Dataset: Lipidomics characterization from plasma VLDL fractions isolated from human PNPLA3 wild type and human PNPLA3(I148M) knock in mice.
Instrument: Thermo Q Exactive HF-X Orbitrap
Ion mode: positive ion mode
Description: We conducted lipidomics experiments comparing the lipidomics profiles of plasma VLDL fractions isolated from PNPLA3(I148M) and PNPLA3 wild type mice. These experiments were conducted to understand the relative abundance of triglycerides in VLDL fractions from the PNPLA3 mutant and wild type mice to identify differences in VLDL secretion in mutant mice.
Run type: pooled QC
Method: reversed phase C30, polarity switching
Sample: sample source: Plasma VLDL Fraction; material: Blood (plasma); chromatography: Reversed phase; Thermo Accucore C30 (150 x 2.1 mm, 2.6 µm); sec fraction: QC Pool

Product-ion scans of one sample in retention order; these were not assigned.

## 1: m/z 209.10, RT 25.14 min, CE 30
masses: [53.54,54.57,65.37,65.37,68.12,68.16,70.91,71.01,76.34,79.89,88.45,93.67,100.91,168.15]
heights: [87,89,76,92,93,100,85,93,82,79,77,69,75,77]

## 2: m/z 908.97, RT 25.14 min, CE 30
masses: [63.36,74.59,77.82,77.86,108.51,118.21,118.38,122.54,168.76,170.95,268.68,280.31,301.48,306.95,340.80,432.68,738.70]
heights: [30,28,28,40,30,27,32,31,27,30,30,33,100,32,34,30,34]

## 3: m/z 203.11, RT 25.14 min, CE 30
masses: [61.57,62.98,65.46,65.52,68.17,68.25,71.06,71.07,71.10,77.30,84.45,94.50,111.38,112.86,120.68,153.39,165.30,181.91]
heights: [74,88,94,81,85,83,83,77,83,77,83,75,83,86,91,79,100,92]

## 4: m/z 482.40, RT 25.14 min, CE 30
masses: [53.20,60.25,61.09,62.61,63.89,65.38,65.44,65.48,80.93,89.78,132.04,173.35,219.65,241.61,251.00,301.49,322.30,325.10]
heights: [24,26,24,24,23,28,27,25,28,26,27,27,26,26,30,100,31,28]

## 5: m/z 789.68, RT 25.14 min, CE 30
masses: [56.91,63.40,77.99,81.73,90.59,100.38,169.59,225.19,243.79,265.39,269.56,273.03,274.02,301.48,301.50,461.10,730.58,757.35]
heights: [45,52,44,44,46,45,50,47,48,46,46,46,50,78,100,48,58,46]

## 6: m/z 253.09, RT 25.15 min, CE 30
masses: [50.18,58.05,65.64,68.31,68.32,68.35,120.21,132.79,173.31,174.07,198.53,221.94]
heights: [24,24,27,33,26,28,30,25,25,26,25,100]

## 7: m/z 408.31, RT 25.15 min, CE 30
masses: [50.39,60.53,63.00,63.03,63.14,65.55,66.55,76.30,77.30,77.32,86.59,103.04,111.78,224.54,229.43,330.29,346.06,385.88]
heights: [43,40,44,45,41,43,45,42,40,39,40,40,46,100,43,42,43,41]

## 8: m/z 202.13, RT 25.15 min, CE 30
masses: [52.24,65.31,65.51,68.22,74.15,78.30,89.55,102.17,119.92,121.73,144.56,155.87]
heights: [94,89,96,94,96,84,79,100,80,83,89,93]

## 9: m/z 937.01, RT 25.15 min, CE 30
masses: [71.74,81.68,92.98,98.73,123.54,195.27,195.58,221.46,301.48,301.50,652.39,688.89,788.42,789.15]
heights: [36,41,35,41,52,38,42,39,81,100,39,41,39,38]

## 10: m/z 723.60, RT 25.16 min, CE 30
masses: [63.08,65.50,65.52,68.22,74.34,84.75,92.84,103.11,105.81,114.66,115.26,118.09,174.16,175.58,224.75,307.03,416.76,675.91]
heights: [50,61,54,50,49,49,54,52,51,53,52,50,59,49,100,54,50,56]

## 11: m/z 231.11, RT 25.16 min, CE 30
masses: [53.51,56.48,62.94,65.49,68.22,68.45,71.06,74.15,77.48,80.87,91.07,102.36,112.71,119.20,144.28,153.10,155.86,229.02]
heights: [89,79,77,74,81,78,79,100,92,84,85,83,86,77,76,73,93,81]

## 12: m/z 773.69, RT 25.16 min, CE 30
masses: [58.40,63.04,72.83,77.39,84.57,88.82,102.09,106.61,135.97,214.55,226.70,235.95,272.62,301.48,301.50,417.72,729.14,771.23]
heights: [47,50,47,42,44,45,43,42,45,51,56,49,57,100,67,47,48,54]

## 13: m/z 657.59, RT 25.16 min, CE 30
masses: [50.96,52.67,60.54,62.33,62.94,65.48,68.19,71.35,77.36,133.53,133.83,137.66,184.35,216.20,222.04,224.29,471.33,631.17]
heights: [58,56,57,53,49,57,59,60,63,53,54,59,59,59,54,100,70,66]

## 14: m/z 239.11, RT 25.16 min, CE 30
masses: [54.60,59.14,62.97,65.51,65.56,68.23,68.27,71.14,77.11,81.26,83.83,84.63,84.67,88.61,147.37,173.06,200.50,224.83]
heights: [44,46,44,47,46,53,59,76,50,44,49,49,49,44,53,47,45,100]

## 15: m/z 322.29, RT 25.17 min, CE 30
masses: [68.05,68.29,72.23,74.08,100.45,126.44,134.08,144.57,182.97,224.80,303.76]
heights: [47,51,43,45,48,47,48,53,50,100,42]

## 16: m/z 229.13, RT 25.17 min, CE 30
masses: [62.93,68.20,77.39,84.51,99.32,102.28,106.49,170.39,170.67,171.28,198.05,215.20]
heights: [98,93,84,79,79,98,88,89,83,100,86,86]

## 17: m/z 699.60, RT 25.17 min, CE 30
masses: [60.24,63.34,66.04,70.69,77.96,82.52,83.81,95.23,116.14,162.00,171.72,209.89,259.02,260.34,290.01,301.49,408.15,546.44]
heights: [50,75,58,55,54,50,50,52,56,55,58,52,51,54,53,100,68,57]

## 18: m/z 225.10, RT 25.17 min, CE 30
masses: [52.12,57.98,60.61,62.98,63.02,68.21,74.16,87.94,88.94,94.81,109.34,119.71,127.15,127.43,133.55,149.63,190.47,208.28]
heights: [75,77,74,94,81,100,84,96,97,86,75,79,78,77,85,86,78,90]

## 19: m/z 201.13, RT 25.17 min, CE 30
masses: [62.89,68.26,71.14,78.22,79.51,100.73,111.97,116.86,141.80,155.58,159.59,183.96,196.63]
heights: [69,100,75,70,64,76,76,82,67,68,73,71,71]

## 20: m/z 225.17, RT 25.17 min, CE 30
masses: [55.21,62.94,63.00,68.25,68.25,71.05,72.41,74.16,77.42,81.51,88.60,91.07,97.29,129.85,157.02,201.43,221.66,221.67]
heights: [24,27,26,25,22,27,22,22,22,24,25,27,23,23,22,23,50,100]

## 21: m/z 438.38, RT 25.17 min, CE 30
masses: [56.07,63.46,65.37,65.43,68.02,68.05,68.07,68.11,70.91,126.13,126.17,139.82,204.40,224.26,224.27,260.03,285.23,355.79]
heights: [58,58,74,59,72,55,61,61,72,61,60,59,60,100,72,61,57,64]

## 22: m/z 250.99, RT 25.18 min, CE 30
masses: [51.26,53.21,58.76,59.76,63.39,63.45,65.98,66.72,68.72,68.75,77.95,85.11,85.16,85.22,107.89,179.60,224.25,224.26]
heights: [53,50,50,51,52,65,62,68,55,52,61,62,54,61,54,53,57,100]

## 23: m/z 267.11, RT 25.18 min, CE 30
masses: [55.32,55.71,57.95,60.43,65.99,67.81,73.73,88.26,91.80,102.10,129.43,133.00,140.20,222.38]
heights: [20,18,19,19,19,23,30,19,22,22,20,22,20,100]

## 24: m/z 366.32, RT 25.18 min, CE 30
masses: [65.22,67.56,67.85,68.02,70.76,73.74,77.04,90.45,114.17,146.00,200.04,201.51,208.14,214.41,222.58,222.59,266.12,268.76]
heights: [39,31,49,35,35,30,33,32,34,31,30,32,33,32,100,62,35,32]

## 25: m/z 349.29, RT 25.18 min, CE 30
masses: [60.35,62.64,64.47,65.15,72.31,76.98,80.41,80.46,92.31,93.90,110.92,143.06,145.64,212.62,225.14,301.49,316.23,340.08]
heights: [40,48,45,51,45,46,43,39,52,47,47,48,46,46,100,48,43,47]

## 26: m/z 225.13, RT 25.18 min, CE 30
masses: [52.06,52.47,52.83,57.46,57.65,58.11,58.17,59.23,61.41,63.16,82.88,97.23,101.08,129.76,171.20,193.37,224.90,224.92]
heights: [46,37,35,40,37,34,39,34,44,39,39,40,38,41,46,39,100,49]

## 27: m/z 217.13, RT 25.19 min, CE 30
masses: [53.89,68.32,68.44,71.14,71.19,74.27,74.94,80.87,88.66,92.71,97.34,114.64,116.56,123.37,136.62,158.67,200.11,207.40]
heights: [88,100,82,82,87,80,80,82,85,79,80,96,80,83,86,94,94,93]

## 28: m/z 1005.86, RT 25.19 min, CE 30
masses: [71.02,74.11,74.73,74.89,79.20,84.22,97.29,98.93,111.93,192.07,215.47,224.21,250.46,271.08,301.49,347.35,583.49,593.23]
heights: [40,41,36,34,36,35,41,37,39,38,34,100,36,37,52,36,36,39]

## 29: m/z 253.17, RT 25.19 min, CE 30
masses: [50.07,57.44,62.92,62.99,64.89,65.56,65.56,97.52,104.02,172.07,180.10,221.54]
heights: [17,16,17,21,17,16,16,20,17,19,18,100]

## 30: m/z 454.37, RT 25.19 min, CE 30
masses: [65.38,68.19,73.96,74.21,77.34,77.39,102.29,102.36,105.48,110.02,141.44,183.90,215.88,223.12,223.13,231.43,295.35,432.27]
heights: [26,30,29,28,27,26,28,25,31,27,29,29,33,36,100,26,28,27]

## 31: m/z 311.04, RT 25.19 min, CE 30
masses: [51.40,56.07,56.61,61.00,62.92,68.78,68.82,71.67,74.81,85.27,133.17,204.90,223.11,223.12,231.53,244.55,249.38,301.49]
heights: [36,47,40,40,36,41,38,38,42,36,39,37,50,100,40,42,43,51]

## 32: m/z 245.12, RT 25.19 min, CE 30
masses: [54.46,62.90,65.11,65.60,75.86,77.53,83.10,85.79,96.23,132.01,207.57,223.83,223.84]
heights: [40,44,41,51,44,39,50,38,47,49,42,100,92]

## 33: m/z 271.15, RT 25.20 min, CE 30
masses: [58.59,62.98,65.52,68.16,68.22,68.25,68.25,71.12,91.07,96.37,108.95,110.03,119.23,164.07,183.40,215.47,222.73,263.78]
heights: [20,25,20,24,21,28,25,31,20,20,22,22,21,23,20,22,100,23]

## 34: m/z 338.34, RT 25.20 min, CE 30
masses: [58.17,60.50,68.15,75.81,77.23,84.44,102.10,219.80,225.51,225.52,276.53,279.20,320.10]
heights: [45,48,41,44,51,42,58,48,100,65,40,41,46]

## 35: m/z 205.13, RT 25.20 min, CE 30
masses: [51.38,52.46,54.60,56.08,60.71,61.20,64.67,65.37,65.39,65.45,68.07,68.08,68.09,84.42,92.60,96.79]
heights: [77,83,84,81,83,91,81,100,83,76,95,90,77,75,86,86]

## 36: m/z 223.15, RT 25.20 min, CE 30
masses: [54.15,56.50,61.71,63.33,77.87,78.00,81.34,100.91,144.93,150.72,204.90]
heights: [73,92,92,97,89,89,83,81,100,91,97]

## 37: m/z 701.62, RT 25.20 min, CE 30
masses: [54.53,63.69,65.60,65.60,65.65,68.35,71.11,74.24,74.32,77.51,77.51,77.59,80.99,179.98,207.00,221.92,301.48,515.01]
heights: [20,23,19,26,21,26,20,25,20,20,19,19,20,20,20,100,21,19]

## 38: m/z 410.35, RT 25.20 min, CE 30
masses: [60.39,60.45,61.22,62.95,65.56,68.29,75.67,84.70,106.43,116.91,120.66,125.62,136.35,140.66,195.84,225.33,327.83,385.65]
heights: [47,50,43,49,50,54,48,45,55,48,45,48,52,47,53,100,49,50]

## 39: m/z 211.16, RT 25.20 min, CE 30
masses: [64.47,65.55,66.18,66.34,66.67,67.70,68.27,71.09,77.33,79.60,88.47,99.38,102.10,106.99,115.21,127.91,139.40,195.47]
heights: [70,72,67,65,67,72,82,72,88,79,73,82,85,83,77,71,100,74]

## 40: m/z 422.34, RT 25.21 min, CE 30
masses: [62.86,62.96,65.29,65.36,68.10,70.96,74.02,84.47,88.35,97.83,101.35,101.62,128.16,159.49,183.69,194.54,225.32,225.33]
heights: [45,44,40,44,45,54,43,44,41,40,41,47,49,51,47,50,100,61]

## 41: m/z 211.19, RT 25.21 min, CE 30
masses: [50.86,61.06,61.07,63.48,63.55,66.08,68.70,68.95,75.62,81.74,102.10,134.81,158.75,169.92,173.48,182.90,183.82]
heights: [84,82,79,84,77,100,96,87,86,93,79,87,93,85,79,83,82]

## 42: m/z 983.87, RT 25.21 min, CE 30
masses: [97.44,113.28,133.69,153.48,176.11,176.27,195.22,231.63,247.49,272.53,276.60,301.48,301.50,432.59,833.18]
heights: [47,48,44,47,48,46,56,47,46,53,44,100,63,51,53]

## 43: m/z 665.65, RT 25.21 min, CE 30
masses: [62.96,68.13,87.30,91.07,112.90,141.11,142.08,225.39,234.20,242.23,267.04,284.15,292.66,301.48,356.55,578.45,586.75,654.16]
heights: [50,63,57,49,49,51,48,100,50,50,54,60,53,59,48,57,60,52]

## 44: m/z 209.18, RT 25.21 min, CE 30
masses: [65.32,67.61,70.91,78.76,82.93,95.40,102.04,103.38,105.11,115.22,116.93,194.57]
heights: [70,73,100,73,89,73,75,64,76,79,68,85]

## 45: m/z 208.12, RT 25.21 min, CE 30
masses: [58.78,63.38,63.39,63.49,63.50,63.51,68.78,72.44,74.68,81.44,85.30,95.78,97.87,102.10,108.54,117.13,143.71,203.14]
heights: [78,77,80,92,80,77,94,87,82,80,98,82,79,96,85,77,100,85]

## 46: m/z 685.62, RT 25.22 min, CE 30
masses: [63.02,63.02,63.09,68.21,68.25,68.27,70.79,102.10,115.26,121.01,222.66,222.67,276.71,301.49,434.32,445.37,534.34,540.22]
heights: [40,42,40,41,43,44,42,51,43,50,100,74,43,52,40,49,43,40]

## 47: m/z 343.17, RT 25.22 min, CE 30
masses: [50.03,57.17,62.14,62.59,65.45,65.47,65.47,70.21,78.21,102.10,106.47,134.81,141.40,143.14,223.25,259.15,287.27,297.62]
heights: [24,27,26,25,35,28,25,25,31,27,26,25,27,25,100,27,28,30]

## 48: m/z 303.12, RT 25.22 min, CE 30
masses: [50.71,62.11,62.94,65.40,65.49,68.18,77.85,89.66,92.51,92.81,100.21,113.05,149.54,159.75,175.48,185.52,222.57,301.48]
heights: [20,20,21,23,20,22,22,21,24,21,21,22,21,23,21,21,100,25]

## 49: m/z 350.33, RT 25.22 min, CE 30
masses: [60.46,62.85,64.50,65.32,66.18,66.74,68.08,87.80,92.61,93.67,122.90,128.29,131.20,152.20,179.78,238.17,241.49,301.48]
heights: [30,44,28,32,30,27,39,36,36,30,29,29,34,34,37,31,34,100]

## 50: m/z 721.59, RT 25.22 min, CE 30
masses: [58.70,68.73,71.56,79.99,97.00,147.63,172.42,177.49,198.31,231.59,254.88,301.49,317.84,408.03,433.44,446.65,589.56,692.18]
heights: [47,45,50,47,56,49,46,57,55,50,49,100,45,63,48,57,55,54]

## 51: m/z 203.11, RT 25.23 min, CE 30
masses: [51.29,62.97,68.23,71.00,74.02,84.48,92.77,98.78,102.69,112.23,196.47]
heights: [77,73,88,81,86,96,80,74,74,100,75]

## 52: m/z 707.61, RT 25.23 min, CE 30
masses: [58.48,62.93,88.37,89.35,122.19,131.82,132.42,176.04,176.49,198.38,214.99,218.55,222.07,224.92,301.49,426.03,434.32,675.37]
heights: [17,17,24,18,17,17,17,18,17,18,18,17,100,18,22,20,19,19]

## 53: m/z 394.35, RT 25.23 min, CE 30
masses: [59.02,65.48,68.12,70.96,88.55,91.18,99.73,174.59,203.83,225.38,225.39,246.74,247.70]
heights: [63,72,74,73,87,69,69,80,77,93,100,60,71]

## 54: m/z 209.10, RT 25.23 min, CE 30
masses: [50.28,62.96,65.53,65.54,68.15,68.21,68.22,71.09,71.09,73.99,74.14,80.88,91.06,92.86,97.15,134.09,140.66,203.26]
heights: [76,100,84,86,85,76,95,84,92,87,79,88,86,75,76,92,82,88]

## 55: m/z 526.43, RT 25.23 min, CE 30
masses: [53.12,60.74,63.51,77.98,102.10,107.70,114.24,114.29,135.44,144.85,168.43,187.79,221.06,221.07,283.31,301.49,325.17,340.70]
heights: [16,15,16,15,17,18,16,18,17,17,20,18,26,100,19,43,15,18]

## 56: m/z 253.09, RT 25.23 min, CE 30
masses: [58.27,58.33,58.36,61.58,65.79,74.02,74.74,87.51,100.73,108.63,139.14,144.18,144.59,173.94,215.22,222.88,222.89]
heights: [44,38,38,40,40,38,44,43,39,54,39,37,40,38,41,100,57]

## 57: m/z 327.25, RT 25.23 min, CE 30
masses: [62.85,65.49,75.85,77.34,94.39,98.07,98.84,102.20,162.10,167.85,174.76,187.96,189.03,206.69,219.36,223.22,249.06,301.49]
heights: [23,28,26,26,24,26,26,29,27,22,25,25,22,25,23,100,36,33]

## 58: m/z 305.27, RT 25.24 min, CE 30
masses: [59.04,62.88,62.91,63.84,65.45,65.55,68.12,68.14,74.04,77.40,92.74,102.76,109.36,144.88,250.80,260.42,275.33,301.48]
heights: [31,33,41,30,30,42,40,38,39,30,36,33,32,33,35,34,37,100]

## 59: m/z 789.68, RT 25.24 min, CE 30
masses: [61.87,62.98,63.52,64.67,65.44,65.55,65.57,71.73,75.42,117.60,122.75,189.87,221.34,301.49,336.75,388.42,685.51]
heights: [14,14,15,13,15,17,17,16,14,16,17,16,100,36,18,16,18]

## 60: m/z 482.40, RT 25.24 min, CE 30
masses: [55.10,58.85,66.09,66.11,66.11,66.13,74.80,77.98,82.08,94.45,163.96,172.30,221.33,290.27,297.28,301.48,301.50,469.39]
heights: [16,18,20,17,20,24,18,17,17,16,18,16,100,17,16,23,19,17]
